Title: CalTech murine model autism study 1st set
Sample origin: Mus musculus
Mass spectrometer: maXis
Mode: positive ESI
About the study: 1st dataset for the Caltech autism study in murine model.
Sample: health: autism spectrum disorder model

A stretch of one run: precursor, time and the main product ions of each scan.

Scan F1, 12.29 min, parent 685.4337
(87.043, 9) | (117.092, 3) | (123.042, 2) | (125.000, 3) | (180.067, 2) | (184.074, 15) | (185.079, 2) | (201.164, 2) | (236.233, 2) | (252.274, 2) | (258.005, 2) | (282.283, 2) | (300.065, 2) | (399.231, 2) | (436.271, 2) | (439.202, 2) | (473.278, 2) | (495.272, 2) | (496.275, 2) | (535.706, 3) | (537.264, 3) | (541.047, 2) | (604.870, 2) | (646.610, 2) | (665.458, 4) | (682.389, 2) | (683.590, 3) | (685.439, 100)

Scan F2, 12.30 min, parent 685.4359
(87.049, 3) | (140.064, 2) | (184.071, 15) | (185.949, 2) | (203.132, 2) | (341.010, 2) | (367.128, 2) | (398.759, 2) | (408.292, 2) | (439.205, 2) | (476.308, 2) | (484.280, 2) | (496.263, 4) | (497.239, 2) | (497.279, 2) | (521.456, 2) | (528.358, 2) | (548.430, 2) | (573.363, 3) | (594.047, 3) | (610.385, 5) | (638.427, 2) | (658.050, 3) | (666.984, 3) | (682.684, 2) | (683.448, 2) | (683.534, 2) | (685.436, 100)

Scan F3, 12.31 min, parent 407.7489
(95.085, 23) | (102.087, 19) | (124.991, 19) | (152.956, 20) | (159.010, 20) | (181.046, 25) | (184.051, 17) | (184.075, 80) | (186.986, 22) | (189.008, 22) | (200.992, 22) | (205.014, 22) | (214.940, 21) | (223.122, 18) | (244.118, 17) | (258.003, 33) | (270.021, 18) | (310.995, 18) | (327.267, 24) | (336.068, 18) | (337.167, 100) | (341.155, 20) | (341.183, 28) | (347.129, 20) | (368.355, 18) | (405.162, 17) | (405.288, 18) | (407.749, 56)

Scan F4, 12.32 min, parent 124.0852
(83.058, 3) | (115.960, 2) | (124.086, 100)

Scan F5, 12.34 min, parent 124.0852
(102.951, 1) | (115.964, 2) | (124.085, 100)

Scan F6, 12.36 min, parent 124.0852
(83.058, 1) | (91.872, 2) | (107.060, 1) | (124.085, 100)

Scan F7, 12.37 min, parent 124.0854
(83.056, 1) | (106.024, 1) | (115.965, 4) | (124.085, 100)

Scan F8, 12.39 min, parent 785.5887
(124.999, 3) | (146.980, 3) | (184.072, 100) | (185.075, 5) | (781.552, 8) | (782.565, 11) | (783.563, 3) | (785.587, 13)

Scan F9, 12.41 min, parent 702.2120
(184.071, 75) | (207.031, 26) | (223.061, 43) | (224.068, 15) | (225.044, 34) | (281.054, 15) | (283.030, 10) | (285.008, 39) | (297.081, 38) | (299.062, 46) | (311.254, 10) | (315.088, 9) | (337.273, 17) | (355.069, 61) | (356.072, 26) | (357.069, 10) | (359.029, 21) | (371.100, 100) | (372.102, 30) | (373.100, 16) | (429.086, 34) | (430.090, 14) | (431.085, 13) | (445.118, 66) | (446.120, 31) | (447.118, 13) | (700.526, 17) | (702.204, 18)

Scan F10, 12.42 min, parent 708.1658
(124.995, 7) | (184.073, 100) | (185.071, 7) | (223.062, 7) | (227.041, 3) | (281.053, 5) | (287.000, 4) | (356.068, 3) | (357.064, 5) | (358.077, 2) | (359.030, 3) | (374.097, 6) | (383.137, 4) | (432.084, 3) | (439.205, 9) | (495.269, 11) | (505.101, 3) | (551.333, 8) | (607.393, 12) | (608.386, 3) | (663.453, 10) | (664.452, 3) | (704.596, 4) | (705.473, 4) | (705.586, 3) | (705.951, 5) | (706.539, 32) | (708.163, 9)

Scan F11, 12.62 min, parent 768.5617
(81.069, 3) | (85.099, 4) | (87.046, 5) | (120.969, 3) | (121.100, 6) | (125.004, 3) | (146.979, 7) | (164.005, 5) | (173.018, 4) | (184.072, 100) | (185.077, 8) | (265.241, 3) | (358.316, 4) | (389.303, 4) | (454.303, 4) | (563.542, 10) | (623.502, 3) | (625.513, 3) | (627.534, 63) | (628.537, 25) | (629.543, 7) | (630.542, 7) | (631.572, 14) | (709.516, 21) | (710.521, 15) | (726.463, 3) | (766.581, 19) | (766.677, 3)

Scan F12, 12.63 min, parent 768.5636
(86.096, 4) | (91.058, 4) | (95.083, 6) | (120.966, 4) | (125.002, 5) | (146.980, 10) | (164.007, 7) | (184.071, 100) | (203.184, 5) | (239.233, 5) | (313.278, 4) | (315.274, 5) | (332.291, 5) | (339.282, 5) | (563.535, 12) | (579.535, 4) | (586.531, 3) | (627.533, 53) | (628.536, 26) | (629.546, 12) | (631.566, 10) | (632.556, 4) | (709.515, 21) | (710.520, 8) | (729.485, 3) | (765.512, 6) | (766.512, 6) | (766.567, 27)
